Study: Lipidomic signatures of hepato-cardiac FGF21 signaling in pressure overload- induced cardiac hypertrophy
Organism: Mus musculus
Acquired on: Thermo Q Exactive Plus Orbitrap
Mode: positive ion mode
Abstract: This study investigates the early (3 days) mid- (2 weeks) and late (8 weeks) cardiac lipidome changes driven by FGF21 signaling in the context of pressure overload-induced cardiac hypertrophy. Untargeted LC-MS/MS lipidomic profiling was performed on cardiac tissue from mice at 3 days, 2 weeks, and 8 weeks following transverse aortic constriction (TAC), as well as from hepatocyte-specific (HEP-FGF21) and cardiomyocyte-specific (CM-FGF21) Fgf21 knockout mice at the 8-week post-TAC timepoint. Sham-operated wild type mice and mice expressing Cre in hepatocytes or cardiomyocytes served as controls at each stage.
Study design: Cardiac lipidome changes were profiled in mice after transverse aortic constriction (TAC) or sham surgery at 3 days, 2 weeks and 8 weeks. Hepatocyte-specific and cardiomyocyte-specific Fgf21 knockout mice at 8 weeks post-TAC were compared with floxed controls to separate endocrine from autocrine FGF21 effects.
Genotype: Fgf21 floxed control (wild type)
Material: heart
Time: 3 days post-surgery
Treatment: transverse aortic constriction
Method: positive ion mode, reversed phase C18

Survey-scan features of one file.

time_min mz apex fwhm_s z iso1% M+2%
1.37 646.4069 1.6e5 6 1 36 -
1.37 344.3152 1.3e5 5 - - -
1.37 399.3941 8.4e4 6 - - -
1.39 480.3079 1.4e6 5 1 24 -
1.39 470.3833 8.2e5 6 1 28 -
1.39 380.3363 1.6e5 5 - - -
1.39 502.2897 9.0e4 4 - - -
1.39 256.2992 8.7e4 7 - - -
1.39 502.3880 7.0e4 5 - - -
1.39 428.2989 6.8e4 7 - - -
1.41 352.3205 4.5e5 5 1 18 -
1.41 526.4306 3.2e5 9 1 32 -
1.41 324.2890 3.0e5 4 - - -
1.41 439.4247 2.6e5 8 1 29 -
1.41 410.3737 1.1e5 4 - - -
1.41 453.4404 9.1e4 5 - - -
1.41 397.3781 7.5e4 5 - - -
1.41 363.3094 7.2e4 4 - - -
1.42 637.3050 1.7e6 5 1 33 5
1.42 480.3442 1.6e6 5 1 25 -
1.42 738.4253 1.4e6 5 1 40 9
1.42 696.3783 1.3e6 5 1 36 7
1.42 564.3656 8.0e5 5 1 30 31
1.42 548.3704 6.4e5 11 - - -
1.42 681.3422 3.5e5 5 - - -
1.42 695.3579 3.1e5 4 - - -
1.42 710.3940 2.4e5 5 1 38 -
1.42 668.3470 1.2e5 3 - - -
1.42 659.2868 1.0e5 3 - - -
1.42 752.4045 1.0e5 3 - - -
1.42 790.5306 7.8e4 5 - - -
1.44 482.4046 2.9e5 8 1 28 -
1.44 336.3101 9.0e4 7 - - -
1.44 319.2838 7.0e4 4 - - -
1.44 666.4337 7.0e4 5 - - -
1.49 482.3604 1.8e6 6 1 26 4
1.49 520.3397 7.3e5 5 1 28 23
1.49 532.3377 1.5e5 6 1 30 -
1.49 746.5048 1.4e5 5 1 35 -
1.49 284.2062 8.7e4 77 - - -
1.50 412.3784 7.9e5 3 1 25 -
1.50 414.3576 7.3e5 9 1 25 -
1.50 506.3607 1.4e5 5 - - -
1.50 420.3319 1.3e5 4 - - -
1.51 438.2978 1.8e6 6 1 22 -
1.51 486.3942 1.5e5 4 - - -
1.51 323.2401 9.2e4 3 - - -
1.51 460.2797 8.3e4 4 - - -
1.54 356.3522 3.0e5 5 1 22 -
1.54 286.3100 1.8e5 15 1 22 -
1.55 708.9540 4.0e5 5 2 81 -
1.55 476.3143 3.6e5 5 1 30 35
1.55 508.3768 3.2e5 5 1 27 -
1.55 702.4794 1.7e5 5 1 36 -
1.55 536.3716 1.4e5 6 1 25 -
1.55 394.3523 1.0e5 68 - - -
1.55 239.2246 8.2e4 23 - - -
1.56 211.1934 1.5e5 23 - - -
1.56 468.3090 1.5e5 5 - - -
1.56 478.3895 8.6e4 9 - - -
1.59 464.3140 7.2e5 6 1 27 -
1.59 440.3735 1.8e5 11 1 29 -
1.61 658.4532 1.9e5 6 1 38 -
1.61 354.3365 8.6e4 7 - - -
1.61 344.3158 7.4e4 5 - - -
1.62 650.4397 9.2e4 7 1 36 -
1.63 664.4192 7.8e4 5 - - -
1.63 686.4395 7.5e4 6 - - -
1.65 432.2875 1.8e5 5 1 20 33
1.65 533.3343 1.4e5 5 - - -
1.65 533.0836 1.0e5 5 2 80 -
1.66 710.4433 2.0e5 5 3 131 -
1.66 195.1227 1.6e5 5 - - -
1.68 614.4268 1.7e5 5 1 35 -
1.68 342.3728 6.8e4 4 - - -
1.71 300.2894 5.2e5 5 1 18 -
1.71 672.5256 9.4e4 5 - - -
1.71 435.3944 9.3e4 4 1 46 -
1.72 382.3675 1.3e5 6 - - -
1.72 358.3674 1.0e5 6 - - -
1.72 646.4169 7.6e4 6 - - -
1.75 312.3617 3.9e5 5 1 22 -
1.75 195.1226 1.9e5 23 - - -
1.75 628.4986 1.5e5 6 - - -
1.75 427.3890 1.4e5 5 - - -
1.76 608.3914 4.8e5 7 1 29 -
1.76 592.3442 2.0e5 7 1 42 -
1.76 570.3996 1.3e5 6 - - -
1.76 270.2783 8.8e4 3 - - -
1.76 628.2933 7.6e4 6 - - -
1.76 614.3269 7.2e4 6 - - -
1.76 298.1856 6.9e4 271 - - -
1.78 1069.7147 1.3e6 4 1 58 19
1.78 388.3927 1.0e6 6 1 30 -
1.78 562.3256 9.0e5 6 1 30 13
1.78 1058.7177 6.2e5 4 2 103 -
1.78 627.4694 5.3e5 4 1 34 -
1.78 543.3429 5.1e5 5 2 50 -
1.78 552.8289 4.2e5 5 2 66 -
1.78 814.5104 3.5e5 4 2 86 -
